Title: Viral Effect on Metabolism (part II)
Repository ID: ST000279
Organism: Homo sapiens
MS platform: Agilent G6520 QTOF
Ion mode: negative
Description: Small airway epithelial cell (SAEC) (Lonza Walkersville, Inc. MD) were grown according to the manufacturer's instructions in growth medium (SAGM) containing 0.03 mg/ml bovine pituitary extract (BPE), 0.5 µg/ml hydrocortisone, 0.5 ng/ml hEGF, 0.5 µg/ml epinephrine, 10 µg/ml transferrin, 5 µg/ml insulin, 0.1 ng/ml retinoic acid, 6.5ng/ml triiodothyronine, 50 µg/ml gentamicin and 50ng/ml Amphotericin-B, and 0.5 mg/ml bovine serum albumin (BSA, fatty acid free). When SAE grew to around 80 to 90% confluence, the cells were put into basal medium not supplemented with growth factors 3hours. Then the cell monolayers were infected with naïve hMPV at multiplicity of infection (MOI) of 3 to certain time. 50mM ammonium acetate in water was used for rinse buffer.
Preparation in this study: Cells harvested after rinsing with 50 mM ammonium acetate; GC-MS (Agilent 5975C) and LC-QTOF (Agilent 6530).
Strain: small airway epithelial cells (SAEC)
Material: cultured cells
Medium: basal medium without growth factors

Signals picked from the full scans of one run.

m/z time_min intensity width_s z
435.295 3.83 4.1e3 14 -
267.232 3.83 3.1e3 16 -
315.253 3.83 1.8e3 37 -
275.104 3.83 1.4e3 19 -
125.016 3.83 1.4e3 26 -
294.116 3.83 1.2e3 9 -
384.257 3.85 4.3e3 15 1
467.303 3.85 4.2e3 14 -
295.128 3.85 1.9e3 18 -
538.311 3.85 1.4e3 18 -
265.039 3.86 1.6e3 13 -
535.304 3.88 3.6e3 17 1
277.217 3.88 1.4e3 16 -
803.470 3.88 1.3e3 17 -
394.291 3.88 1.3e3 13 -
781.482 3.90 2.8e3 14 1
511.300 3.90 2.7e3 17 -
468.306 3.90 1.5e3 12 -
469.163 3.90 1.3e3 45 -
533.287 3.91 2.8e3 18 -
359.245 3.91 2.7e3 16 -
251.202 3.91 2.3e3 16 -
448.264 3.91 1.3e3 28 -
212.066 3.93 2.7e3 58 -
597.342 3.93 2.4e3 12 -
273.104 3.93 1.9e3 47 -
294.119 3.93 1.4e3 8 -
620.236 3.93 1.3e3 54 -
700.357 3.95 2.5e3 13 1
503.165 3.95 1.9e3 20 -
356.221 3.95 1.7e3 10 -
294.122 3.95 1.4e3 14 -
230.989 3.96 1.5e3 16 -
433.291 3.96 1.3e3 20 -
324.145 3.96 1.3e3 8 -
195.050 3.96 1.2e3 19 -
249.036 4.00 4.2e3 47 -
337.243 4.00 3.0e3 48 -
205.054 4.00 2.7e3 157 -
325.183 4.00 2.1e3 75 -
